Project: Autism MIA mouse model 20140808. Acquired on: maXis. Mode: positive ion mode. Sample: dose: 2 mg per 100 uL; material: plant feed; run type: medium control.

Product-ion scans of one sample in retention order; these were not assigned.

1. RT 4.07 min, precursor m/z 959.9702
# TOP
959.9658
# HIGH
585.7612, 650.6606, 714.6981, 762.1402, 810.1328, 843.1902, 876.7202, 879.6083, 941.3365, 947.6140
# MID
58.0344, 612.7280, 785.7833, 804.4703, 818.2484, 863.7183, 913.7034, 915.7246, 923.3541
# LOW
831.6272

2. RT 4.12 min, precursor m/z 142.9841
# TOP
124.9734, 133.9760, 142.9870
# HIGH
102.0094, 116.0090, 123.0757, 134.9442, 140.9475
# MID
106.8855

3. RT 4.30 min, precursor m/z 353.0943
# TOP
170.0349, 212.9165, 230.9332, 258.9263, 272.0664, 331.8835, 338.9391, 340.8863, 343.8791
# HIGH
183.0319, 226.8911, 258.8943, 268.8939, 274.9501, 280.9200, 282.8869, 284.9514, 286.9087, 290.8999, 291.8960, 293.9726, 294.9187, 295.9162, 300.9084, 307.9006, 314.8426, 314.8885, 314.9202, 320.3899, 333.9520, 338.8791, 345.9099, 347.8621, 348.8904, 350.1919, 350.8770

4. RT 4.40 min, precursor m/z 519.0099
# TOP
498.4984
# HIGH
258.9551, 291.8926, 299.0894, 303.0166, 315.8032, 365.0974, 389.3774, 394.1645, 396.1335, 412.1988, 414.1718, 421.1917, 422.8833, 423.8492, 424.8325, 426.8313, 434.8402, 440.8415, 442.4968, 450.3256, 454.8065, 454.8446, 459.0239, 464.7990, 472.7180, 472.8183, 475.3163, 481.1446, 492.8195, 495.1403, 500.8036, 501.7922, 507.4950, 509.4758, 516.4942

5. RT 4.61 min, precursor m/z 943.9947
# TOP
943.9921
# HIGH
789.3333, 861.7089
# MID
389.9781, 566.8113, 721.3442, 819.6373, 832.2239, 837.0104, 841.1067, 862.1818
# LOW
904.5701

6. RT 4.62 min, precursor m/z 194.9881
# TOP
174.9737
# HIGH
60.0733, 87.8737, 116.9298, 120.9535, 123.0052, 134.0838, 144.1055, 146.9994, 152.9594, 154.9510, 166.9935, 170.9613, 175.0826, 176.9852, 179.9745, 188.9777, 191.9394
# MID
106.0359, 120.9732, 128.9835, 134.9385, 138.9492, 138.9967, 141.0136, 155.0154, 156.9629, 162.0470, 162.9724, 180.0732, 192.9879

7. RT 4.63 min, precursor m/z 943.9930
# TOP
943.9933
# HIGH
446.8127, 483.8098, 499.7896, 564.7773, 691.7034, 841.1821, 866.9836, 869.4744, 886.6188
# MID
316.3691, 353.9164, 732.6599, 812.4900, 834.1533, 883.2344, 895.7209, 927.5417, 937.2895, 938.4833

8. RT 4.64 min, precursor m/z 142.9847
# TOP
133.9795
# HIGH
106.9617, 108.0237, 115.9641, 116.0069, 123.0141, 140.9473, 142.9872
# MID
117.9948, 122.9523, 125.9878, 136.1461

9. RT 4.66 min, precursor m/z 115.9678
# TOP
56.1246, 110.9750
# HIGH
98.0413

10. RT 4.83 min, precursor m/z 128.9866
# TOP
106.9986, 116.0049, 116.9346, 117.9299, 117.9817, 118.9364, 123.0625, 127.0034

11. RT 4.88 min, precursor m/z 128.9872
# TOP
107.9761, 116.0025, 116.9965, 125.0141
# HIGH
97.9938, 100.9555, 107.9947, 116.9375

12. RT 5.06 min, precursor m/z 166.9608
# TOP
97.9938, 100.9534, 104.9952, 106.9979, 107.9967, 116.9310, 116.9943, 119.9972, 123.0029, 123.0272, 125.9842, 134.9499, 136.9990, 138.9592, 139.0154, 142.9885, 143.9813, 146.0002, 146.9728, 150.9880, 152.9585, 158.0512, 164.9793
# HIGH
104.9491, 116.9706, 119.0036, 124.0441, 126.9585, 126.9876, 141.9812, 158.9677

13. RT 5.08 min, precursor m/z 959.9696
# TOP
959.9585
# MID
225.2433, 325.4041, 341.0441, 365.1164, 366.1166, 368.3959, 457.5038, 468.8297, 658.6962, 666.3445, 716.6455, 744.7032, 765.6914, 787.6744, 794.6563, 826.5645, 849.8276, 850.6163, 854.5945, 883.1334, 894.0187, 903.1587, 922.0250, 943.7056, 957.9895, 958.1373
# LOW
393.1069, 812.7503, 833.7106, 836.9297, 844.1029, 854.9551, 948.5510, 950.5367, 958.3343

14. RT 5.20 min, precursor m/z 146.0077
# TOP
97.9946, 106.9995, 116.0051, 133.9781, 142.9820
# HIGH
88.9509, 99.9819, 106.9657, 115.9682, 117.0027, 124.9729, 124.9962, 134.9211, 134.9453, 137.0014, 142.9427, 143.9837
# MID
103.9531, 107.0315, 107.9884, 109.9880, 123.9909, 126.0078, 126.0659, 130.0088, 142.9593

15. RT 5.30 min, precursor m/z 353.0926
# TOP
353.0913
# HIGH
272.0681
# MID
98.9768, 145.9547, 150.0571, 153.0234, 155.0327, 169.0405, 180.0999, 182.0300, 183.0023, 191.0384, 194.9991, 200.0510, 207.9328, 219.0507, 237.9426, 258.9295, 261.0313, 263.0581, 266.0249, 266.8918, 274.0585, 292.9674, 302.0307, 305.0350, 305.3755, 305.9493, 315.0367, 322.1010, 322.9368, 326.0539, 327.9097, 333.0040, 335.9723, 347.8806

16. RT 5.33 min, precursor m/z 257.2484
# TOP
257.2506
# HIGH
98.9709, 101.8829, 103.0708, 124.9763, 128.9840, 157.1250, 161.9533, 177.0249, 182.9377, 182.9969, 184.9763, 186.0038, 187.9074, 193.0045, 196.9593, 197.9823, 198.0103, 198.9125, 200.9342, 212.9201, 213.9615, 214.1419, 217.9277, 219.9377, 224.9724, 230.9899, 231.9430, 231.9764, 234.9449, 236.9477, 236.9779, 240.9819, 242.9969, 252.9539, 255.0842

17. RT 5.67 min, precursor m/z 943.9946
# TOP
943.9913
# HIGH
671.3133
# MID
726.5938, 745.7944, 777.6475, 796.7320, 826.9933, 827.6283, 828.6356, 833.0960, 833.8367, 834.5720, 845.1317, 857.9468, 881.5793, 884.6233, 924.0491
# LOW
884.1235

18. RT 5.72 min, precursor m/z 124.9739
# TOP
88.9546, 106.9657, 116.9685, 124.9710

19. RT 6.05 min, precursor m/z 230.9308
# TOP
80.0073, 97.0295, 106.8815, 111.0817, 124.0730, 128.9474, 132.0968, 132.9073, 133.9964, 142.9761, 155.9256, 158.9263, 165.1149, 187.1285, 189.9387, 193.1317, 195.9140, 200.9461, 203.9172, 211.9473, 221.2435, 221.9324, 226.9660, 229.1537, 229.2220
# HIGH
86.9440, 134.9430, 137.1295, 140.0022, 164.9232, 173.9371, 174.9879, 192.9801, 194.9070, 206.9246, 220.0322

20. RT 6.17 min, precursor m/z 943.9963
# TOP
943.9917
# MID
282.1313, 546.8185, 606.7753, 627.9955, 658.7011, 722.2576, 722.7121, 729.6476, 740.2158, 770.1557, 782.6362, 788.1656, 802.4236, 848.6451, 851.4459, 914.1843, 922.0007, 923.0035
# LOW
800.6724, 859.1415

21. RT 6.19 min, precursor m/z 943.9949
# TOP
943.9937
# MID
296.0326, 453.3147, 623.2200, 663.2422, 683.2654, 702.8901, 713.5928, 755.6915, 773.2115, 786.7883, 802.1424, 819.6660, 821.6545, 829.6556, 832.0692, 834.6760, 846.6536, 859.6434, 872.0214, 909.1343, 937.3136
# LOW
784.2399, 787.0553, 787.5799, 788.2554, 788.6017

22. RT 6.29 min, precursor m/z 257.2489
# TOP
124.9740, 216.9407, 231.9249, 236.9496, 252.9547
# HIGH
130.9357, 135.0783, 135.1106, 145.1244, 153.9672, 177.1652, 179.0285, 179.9104, 180.9230, 183.1610, 186.9054, 194.9102, 195.9084, 198.9141, 198.9321, 200.9239, 213.9295, 214.9052, 219.9227, 221.9302, 222.9261, 225.9124, 230.9285, 232.9832, 233.9361, 233.9617, 234.9487, 237.9303, 243.9380, 248.9430, 250.9401

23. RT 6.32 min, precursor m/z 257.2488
# TOP
164.9257, 212.9212, 234.9513, 252.9438, 257.2473
# HIGH
54.0198, 96.9923, 107.0830, 118.0941, 124.9762, 133.0287, 133.9756, 138.9632, 139.8398, 158.9304, 172.9704, 173.1509, 177.9019, 182.9108, 185.9007, 190.9624, 198.9264, 200.9245, 201.9309, 211.9298, 213.9176, 214.9134, 216.9305, 222.9358, 223.9198, 224.9419, 231.9242, 239.1591, 239.9440, 240.9343, 249.0811

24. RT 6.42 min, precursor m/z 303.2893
# TOP
172.9967, 207.8928, 212.0168, 214.9228, 227.9041, 229.9151, 233.9254, 236.8946, 239.9319, 243.9279, 264.8844, 269.9213, 281.9144, 282.9156, 283.8815, 299.9019, 300.9154
# HIGH
198.9631, 205.9273, 212.9150, 213.0258, 216.9189, 237.1304, 237.8722, 240.8786, 244.9363, 254.0593, 254.9572, 263.9062, 266.1224, 266.9342, 271.9128, 279.9076, 284.9280, 288.9034, 290.8946

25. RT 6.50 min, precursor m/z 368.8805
# TOP
151.1471, 251.8639, 256.9300, 291.8622, 336.8928, 354.8897, 359.2404, 359.3740, 366.8859
# HIGH
106.0790, 109.1013, 120.1499, 125.0297, 161.1292, 195.9057, 196.8896, 230.9295, 239.9349, 269.9190, 279.8876, 290.8946, 295.9197, 297.9521, 300.9153, 307.3635, 317.1904, 318.8787, 327.8738, 329.8829, 330.3939, 336.8697, 341.2390, 347.8548, 361.8971, 362.8967, 367.2784

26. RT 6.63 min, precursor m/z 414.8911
# TOP
215.1182, 292.8655, 313.9646, 319.8670, 329.8794, 337.3885, 348.9092, 359.9286, 369.8904, 370.8755, 373.2259, 374.8645, 388.3658, 410.8636
# HIGH
230.9779, 234.8694, 236.0291, 243.0878, 244.9488, 267.1585, 282.8570, 300.9086, 302.8784, 318.9037, 320.9030, 336.8955, 344.1700, 344.8714, 353.2097, 355.3660, 361.3450, 395.3684, 397.9012, 407.4399, 413.2740, 413.3791

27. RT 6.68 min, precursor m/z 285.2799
# TOP
285.2770
# HIGH
81.0515, 115.0087, 151.1423, 152.0553, 165.8979, 176.9589, 189.9607, 191.9451, 200.9234, 201.1800, 204.8869, 207.9588, 213.1188, 215.2029, 215.8891, 227.9771, 228.9210, 230.9538, 232.9591, 242.9111, 246.9014, 248.9370, 250.9211, 251.0408, 260.9114, 260.9532, 261.9180, 263.7301, 264.9266, 269.9176, 270.9134, 281.9112
# MID
226.9246, 252.9130, 283.1247

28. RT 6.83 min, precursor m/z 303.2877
# TOP
175.1538, 191.9395, 200.9487, 206.9418, 209.9570, 230.9248, 233.9411, 242.9324, 250.9400, 261.9147, 268.1803, 268.9572, 269.9280, 272.9272, 274.8990, 277.9445, 281.9312, 282.9038
# HIGH
152.9497, 209.1882, 209.8965, 212.8605, 215.0686, 232.0068, 240.8849, 245.8898, 249.9359, 251.9113, 258.9778, 263.9013, 267.9426, 274.9385, 283.1581, 286.9224, 292.9404, 301.2123

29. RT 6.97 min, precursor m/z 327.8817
# TOP
183.7888, 285.2780, 303.2869
# HIGH
111.1174, 123.1155, 134.9397, 159.1359, 218.8683, 230.9386, 234.9105, 237.2253, 244.0904, 248.9651, 253.9039, 268.2779, 268.9267, 271.2801, 272.8943, 280.1972, 280.8901, 286.2785, 287.3099, 289.9083, 290.9217, 291.8962, 294.9181, 296.9128, 299.9195, 302.9025, 304.9240, 306.9034, 307.8653, 312.9363, 313.2038, 316.0685, 323.8741

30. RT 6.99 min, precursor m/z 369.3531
# TOP
147.1200, 227.8328, 234.9272, 244.8864, 250.8736, 251.9143, 265.8369, 290.8979, 295.8717, 296.8407, 300.9015, 306.9068, 307.9021, 309.9002, 310.3871, 311.9026, 318.8592, 318.8858, 321.8827, 336.8753, 350.9777, 354.8857, 357.8786, 359.8718
# HIGH
178.9540, 229.1978, 242.9016, 245.8741, 263.8914, 300.9291, 306.1825, 312.9489, 320.9277, 321.9690, 338.8989, 342.1029
